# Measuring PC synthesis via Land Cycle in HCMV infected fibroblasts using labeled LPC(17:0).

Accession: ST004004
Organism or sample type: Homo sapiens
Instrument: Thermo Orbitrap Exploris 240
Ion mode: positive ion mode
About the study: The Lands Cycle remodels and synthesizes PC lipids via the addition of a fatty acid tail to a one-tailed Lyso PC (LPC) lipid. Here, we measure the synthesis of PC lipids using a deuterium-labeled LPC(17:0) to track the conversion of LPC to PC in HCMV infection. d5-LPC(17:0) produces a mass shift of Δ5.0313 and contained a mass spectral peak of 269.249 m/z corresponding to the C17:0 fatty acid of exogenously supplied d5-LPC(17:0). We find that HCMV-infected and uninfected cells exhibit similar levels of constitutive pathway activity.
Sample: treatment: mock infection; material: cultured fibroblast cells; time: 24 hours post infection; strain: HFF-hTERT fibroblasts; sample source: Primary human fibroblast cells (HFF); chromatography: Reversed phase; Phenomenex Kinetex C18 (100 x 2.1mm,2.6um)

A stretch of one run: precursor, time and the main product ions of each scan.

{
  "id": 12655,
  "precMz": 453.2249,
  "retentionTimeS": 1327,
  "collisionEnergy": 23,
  "x": [143.857, 189.243, 205.994, 251.223, 406.730, 453.225],
  "ab": [5, 6, 5, 6, 5, 100]
}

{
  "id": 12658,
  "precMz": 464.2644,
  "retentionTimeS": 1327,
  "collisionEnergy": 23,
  "x": [116.096, 129.057, 398.477, 429.966],
  "ab": [94, 85, 94, 100]
}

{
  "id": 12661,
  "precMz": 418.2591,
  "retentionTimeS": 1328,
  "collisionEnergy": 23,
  "x": [62.018, 97.916, 204.935, 393.888],
  "ab": [100, 93, 83, 77]
}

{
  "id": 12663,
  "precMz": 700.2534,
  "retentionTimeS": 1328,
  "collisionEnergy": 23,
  "x": [110.059, 260.808, 424.018, 601.512],
  "ab": [79, 87, 100, 89]
}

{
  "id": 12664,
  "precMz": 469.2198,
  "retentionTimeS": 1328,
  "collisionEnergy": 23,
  "x": [54.036, 102.877, 178.222, 330.924, 389.699, 426.140, 469.219],
  "ab": [6, 7, 7, 6, 6, 6, 100]
}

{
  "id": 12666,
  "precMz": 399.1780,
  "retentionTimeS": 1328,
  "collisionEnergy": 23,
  "x": [134.117, 381.357, 399.178],
  "ab": [1, 1, 100]
}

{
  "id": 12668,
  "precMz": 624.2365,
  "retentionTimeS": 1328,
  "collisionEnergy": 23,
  "x": [75.020, 93.954, 366.968, 476.819, 602.430],
  "ab": [69, 85, 79, 100, 88]
}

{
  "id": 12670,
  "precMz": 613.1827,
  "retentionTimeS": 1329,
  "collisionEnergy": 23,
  "x": [144.009, 355.069, 356.070, 357.069, 358.068, 426.080, 453.693],
  "ab": [33, 39, 100, 64, 81, 34, 31]
}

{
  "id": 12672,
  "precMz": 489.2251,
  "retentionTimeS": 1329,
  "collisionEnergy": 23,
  "x": [68.937, 71.082, 118.041, 147.108, 197.135, 268.137, 291.954, 400.984, 418.994, 489.225],
  "ab": [1, 1, 2, 2, 1, 1, 2, 2, 2, 100]
}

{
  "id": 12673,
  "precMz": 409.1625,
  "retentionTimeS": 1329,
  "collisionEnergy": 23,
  "x": [236.825, 244.197, 283.019, 318.791, 319.976, 409.162],
  "ab": [5, 6, 5, 7, 7, 100]
}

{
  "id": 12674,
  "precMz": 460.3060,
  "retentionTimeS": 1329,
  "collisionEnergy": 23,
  "x": [62.906, 64.977, 170.147, 322.071, 371.192],
  "ab": [91, 81, 98, 100, 92]
}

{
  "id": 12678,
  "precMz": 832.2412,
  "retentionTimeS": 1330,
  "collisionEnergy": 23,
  "x": [221.084, 239.095, 281.052, 299.063, 355.071, 373.081, 415.038, 429.088, 523.350, 732.694],
  "ab": [14, 24, 14, 36, 100, 10, 16, 19, 9, 8]
}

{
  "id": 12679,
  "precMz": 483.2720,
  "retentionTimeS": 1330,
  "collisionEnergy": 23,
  "x": [52.934, 56.733, 77.180, 89.373, 175.232, 180.603, 237.691, 278.405, 339.685, 467.356],
  "ab": [59, 56, 67, 60, 59, 59, 63, 62, 74, 100]
}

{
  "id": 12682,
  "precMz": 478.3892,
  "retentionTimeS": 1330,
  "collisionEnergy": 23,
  "x": [55.016, 69.101, 71.065, 79.976, 131.138, 151.193, 362.312, 464.098],
  "ab": [92, 97, 94, 100, 93, 85, 92, 96]
}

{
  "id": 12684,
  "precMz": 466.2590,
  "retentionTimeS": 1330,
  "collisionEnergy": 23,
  "x": [88.087, 136.925, 159.965, 167.829, 171.174, 219.162, 247.285, 387.779, 433.515],
  "ab": [83, 92, 94, 86, 80, 86, 84, 93, 100]
}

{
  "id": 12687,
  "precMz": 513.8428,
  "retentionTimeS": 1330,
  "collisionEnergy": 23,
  "x": [96.074, 97.895, 123.045, 139.075, 247.191, 279.148, 283.990, 374.119, 444.714, 476.003],
  "ab": [100, 83, 87, 86, 77, 95, 80, 93, 91, 99]
}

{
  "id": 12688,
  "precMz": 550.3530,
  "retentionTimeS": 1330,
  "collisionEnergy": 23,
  "x": [58.924, 85.945, 312.163, 315.871, 390.429, 515.548],
  "ab": [85, 73, 88, 81, 86, 100]
}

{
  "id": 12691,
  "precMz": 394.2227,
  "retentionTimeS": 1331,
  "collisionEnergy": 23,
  "x": [99.133, 120.854, 168.071, 232.113, 259.172, 281.189, 325.132, 365.830, 375.956],
  "ab": [83, 82, 88, 87, 76, 85, 79, 77, 100]
}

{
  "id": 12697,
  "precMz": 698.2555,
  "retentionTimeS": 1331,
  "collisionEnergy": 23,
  "x": [87.052, 160.804, 221.085, 369.122, 376.047, 384.822, 442.139, 453.301, 555.575, 601.804],
  "ab": [38, 36, 79, 100, 36, 36, 52, 43, 43, 40]
}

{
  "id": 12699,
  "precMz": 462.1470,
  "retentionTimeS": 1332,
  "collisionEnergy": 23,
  "x": [59.974, 103.013, 145.078, 161.837, 377.183],
  "ab": [88, 93, 100, 95, 90]
}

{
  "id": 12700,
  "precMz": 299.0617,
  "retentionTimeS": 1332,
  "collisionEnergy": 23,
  "x": [94.017, 144.157, 225.128, 299.061],
  "ab": [62, 52, 81, 100]
}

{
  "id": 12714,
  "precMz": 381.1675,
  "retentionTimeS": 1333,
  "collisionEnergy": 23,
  "x": [60.253, 306.783, 381.167],
  "ab": [2, 2, 100]
}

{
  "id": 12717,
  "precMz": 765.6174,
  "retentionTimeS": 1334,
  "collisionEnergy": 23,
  "x": [120.003, 150.869, 184.073, 534.169, 602.755, 736.595, 765.617],
  "ab": [10, 8, 100, 8, 8, 7, 29]
}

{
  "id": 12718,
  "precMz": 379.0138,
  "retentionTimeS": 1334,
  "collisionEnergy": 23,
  "x": [73.177, 87.629, 98.116, 98.623, 102.652, 109.554, 114.303, 155.465, 256.625],
  "ab": [83, 86, 100, 85, 84, 87, 74, 80, 87]
}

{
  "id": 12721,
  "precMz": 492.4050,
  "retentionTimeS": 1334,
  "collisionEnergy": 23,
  "x": [222.203, 233.194, 262.177, 442.303],
  "ab": [88, 100, 84, 82]
}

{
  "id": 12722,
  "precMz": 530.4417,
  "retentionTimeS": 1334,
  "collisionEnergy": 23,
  "x": [76.944, 94.984, 95.968, 110.874, 111.905, 135.886, 154.987, 163.038, 233.023],
  "ab": [94, 90, 95, 88, 90, 100, 91, 98, 98]
}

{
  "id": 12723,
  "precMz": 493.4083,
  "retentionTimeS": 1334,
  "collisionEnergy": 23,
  "x": [58.966, 60.892, 78.080, 160.092, 166.088, 231.004, 235.011, 268.887, 371.426, 436.242],
  "ab": [90, 87, 88, 77, 83, 96, 88, 98, 84, 100]
}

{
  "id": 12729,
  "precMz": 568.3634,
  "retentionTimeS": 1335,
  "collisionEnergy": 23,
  "x": [79.943, 170.876, 188.162, 355.809],
  "ab": [88, 97, 100, 96]
}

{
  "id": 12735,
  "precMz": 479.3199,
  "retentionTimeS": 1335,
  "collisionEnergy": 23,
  "x": [58.930, 179.150, 271.796, 323.876, 406.336, 460.070],
  "ab": [94, 86, 94, 93, 99, 100]
}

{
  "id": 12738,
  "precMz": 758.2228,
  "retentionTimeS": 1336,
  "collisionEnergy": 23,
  "x": [167.056, 221.085, 239.095, 281.051, 299.062, 355.070, 359.029, 415.037, 429.089, 503.107],
  "ab": [11, 20, 22, 29, 100, 31, 32, 39, 58, 56]
}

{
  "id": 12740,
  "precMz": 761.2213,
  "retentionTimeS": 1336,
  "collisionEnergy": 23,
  "x": [184.073, 185.077, 299.062, 300.064, 357.071, 361.028, 417.036, 431.089, 504.107, 506.104],
  "ab": [100, 6, 5, 3, 3, 2, 4, 4, 3, 3]
}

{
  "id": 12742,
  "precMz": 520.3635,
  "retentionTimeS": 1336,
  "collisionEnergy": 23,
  "x": [81.390, 105.491, 143.164, 146.676, 172.548, 233.452, 481.050, 512.645],
  "ab": [90, 94, 100, 85, 91, 82, 87, 85]
}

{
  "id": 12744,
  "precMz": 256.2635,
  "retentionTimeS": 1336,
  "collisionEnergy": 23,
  "x": [202.067, 256.263],
  "ab": [1, 100]
}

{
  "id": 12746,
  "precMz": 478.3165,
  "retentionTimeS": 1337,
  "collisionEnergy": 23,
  "x": [253.233, 267.331, 272.018, 316.388],
  "ab": [94, 90, 96, 100]
}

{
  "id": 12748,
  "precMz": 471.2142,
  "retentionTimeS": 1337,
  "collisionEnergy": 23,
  "x": [78.317, 114.801, 122.583, 136.321, 191.051, 209.519, 225.598, 417.912, 471.214],
  "ab": [8, 10, 9, 9, 8, 8, 7, 9, 100]
}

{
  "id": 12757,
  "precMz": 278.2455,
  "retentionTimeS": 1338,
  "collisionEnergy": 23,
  "x": [52.077, 149.110, 217.916, 278.246],
  "ab": [22, 24, 26, 100]
}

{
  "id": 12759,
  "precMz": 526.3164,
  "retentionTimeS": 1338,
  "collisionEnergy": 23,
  "x": [89.036, 176.890, 206.089, 209.052],
  "ab": [91, 100, 88, 91]
}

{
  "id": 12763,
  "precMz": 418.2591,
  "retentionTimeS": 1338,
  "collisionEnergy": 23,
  "x": [50.209, 51.783, 95.911, 103.931, 104.292, 111.717, 223.819, 254.447],
  "ab": [80, 100, 77, 96, 90, 79, 77, 93]
}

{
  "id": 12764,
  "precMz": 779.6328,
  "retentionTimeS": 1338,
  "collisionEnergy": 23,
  "x": [127.030, 184.073, 210.050, 228.069, 281.911, 331.658, 377.949, 467.684, 779.633],
  "ab": [3, 100, 3, 3, 3, 3, 3, 3, 21]
}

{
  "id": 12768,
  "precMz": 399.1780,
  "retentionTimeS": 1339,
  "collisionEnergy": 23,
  "x": [63.086, 85.066, 134.118, 196.908, 243.825, 272.805, 311.921, 336.405, 399.178],
  "ab": [1, 1, 1, 1, 1, 1, 1, 1, 100]
}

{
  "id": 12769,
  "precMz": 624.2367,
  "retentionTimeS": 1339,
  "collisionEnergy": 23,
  "x": [135.855, 295.104, 308.314, 311.329, 341.218, 478.693, 502.984],
  "ab": [47, 100, 50, 52, 66, 65, 55]
}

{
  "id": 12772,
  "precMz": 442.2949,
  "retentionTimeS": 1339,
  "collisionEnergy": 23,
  "x": [74.915, 241.269, 436.706],
  "ab": [85, 100, 99]
}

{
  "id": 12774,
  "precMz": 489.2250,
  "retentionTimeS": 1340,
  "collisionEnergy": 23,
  "x": [138.133, 183.071, 377.188, 396.421, 397.704, 400.985, 489.225],
  "ab": [3, 3, 3, 3, 3, 4, 100]
}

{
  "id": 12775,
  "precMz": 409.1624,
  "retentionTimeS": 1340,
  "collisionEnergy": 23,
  "x": [137.139, 292.802, 318.793, 409.162],
  "ab": [9, 10, 15, 100]
}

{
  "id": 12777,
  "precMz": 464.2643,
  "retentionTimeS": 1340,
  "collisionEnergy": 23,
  "x": [61.920, 63.020, 66.082, 154.855, 326.404, 373.286],
  "ab": [92, 80, 97, 100, 87, 80]
}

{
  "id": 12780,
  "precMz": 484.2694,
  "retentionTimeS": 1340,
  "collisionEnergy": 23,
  "x": [55.971, 108.048, 109.877, 452.536, 484.274],
  "ab": [19, 21, 19, 22, 100]
}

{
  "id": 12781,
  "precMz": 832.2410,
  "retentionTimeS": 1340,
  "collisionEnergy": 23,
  "x": [221.084, 239.095, 281.052, 299.063, 355.070, 359.030, 415.036, 429.089, 503.107, 650.417],
  "ab": [11, 13, 13, 21, 100, 8, 14, 11, 12, 7]
}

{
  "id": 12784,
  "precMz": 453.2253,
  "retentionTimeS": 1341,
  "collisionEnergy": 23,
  "x": [101.109, 114.154, 172.164, 293.957, 295.064, 311.297, 348.169, 393.158, 408.788, 453.224],
  "ab": [13, 14, 12, 14, 12, 12, 14, 12, 14, 100]
}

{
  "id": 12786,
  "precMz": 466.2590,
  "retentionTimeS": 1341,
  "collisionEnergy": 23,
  "x": [117.114, 193.095, 195.817, 272.057, 291.991, 458.977],
  "ab": [100, 85, 76, 84, 73, 85]
}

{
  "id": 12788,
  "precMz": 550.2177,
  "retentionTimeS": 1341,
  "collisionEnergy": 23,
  "x": [131.161, 182.184, 184.785, 432.021],
  "ab": [93, 99, 95, 100]
}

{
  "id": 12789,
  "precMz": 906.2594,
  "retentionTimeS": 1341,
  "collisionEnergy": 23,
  "x": [102.954, 280.266, 429.087, 443.861, 546.745],
  "ab": [77, 100, 90, 83, 91]
}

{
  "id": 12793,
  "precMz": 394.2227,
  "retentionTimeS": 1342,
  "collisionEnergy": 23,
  "x": [61.049, 87.927, 112.102, 113.101, 179.794, 185.082, 212.022],
  "ab": [98, 100, 84, 100, 90, 91, 89]
}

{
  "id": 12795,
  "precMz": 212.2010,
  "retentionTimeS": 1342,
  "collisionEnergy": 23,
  "x": [53.396, 55.336, 57.992, 66.900, 81.767, 99.683, 212.201],
  "ab": [7, 6, 9, 8, 7, 7, 100]
}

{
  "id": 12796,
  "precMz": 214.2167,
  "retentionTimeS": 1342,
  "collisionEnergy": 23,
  "x": [77.921, 154.160, 182.218, 214.217],
  "ab": [16, 21, 16, 100]
}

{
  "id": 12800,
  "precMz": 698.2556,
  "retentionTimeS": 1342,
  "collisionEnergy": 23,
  "x": [156.819, 203.860, 221.085, 239.095, 295.104, 299.062, 369.122],
  "ab": [36, 36, 61, 67, 100, 47, 89]
}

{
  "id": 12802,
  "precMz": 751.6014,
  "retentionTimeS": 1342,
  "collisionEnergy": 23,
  "x": [147.813, 184.073, 212.103, 236.814, 296.248, 751.601],
  "ab": [8, 100, 10, 8, 8, 17]
}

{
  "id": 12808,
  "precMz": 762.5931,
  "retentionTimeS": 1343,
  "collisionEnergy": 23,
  "x": [88.978, 164.921, 184.073, 299.063, 301.059, 343.383, 371.699, 385.151, 577.518, 762.596],
  "ab": [15, 19, 100, 14, 31, 14, 15, 17, 44, 32]
}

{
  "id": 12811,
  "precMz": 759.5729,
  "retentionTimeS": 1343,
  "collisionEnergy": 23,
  "x": [184.073, 281.051, 299.062, 300.062, 355.071, 359.029, 429.088, 430.090, 503.108, 504.108],
  "ab": [100, 30, 88, 39, 34, 33, 36, 46, 30, 44]
}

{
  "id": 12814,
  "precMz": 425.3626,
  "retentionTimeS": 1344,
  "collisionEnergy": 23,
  "x": [62.009, 107.902, 120.117, 275.220, 299.341, 367.441, 393.818, 425.362],
  "ab": [9, 11, 9, 10, 12, 10, 9, 100]
}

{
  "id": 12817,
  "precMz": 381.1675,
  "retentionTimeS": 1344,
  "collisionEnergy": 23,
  "x": [65.949, 102.917, 381.167],
  "ab": [3, 3, 100]
}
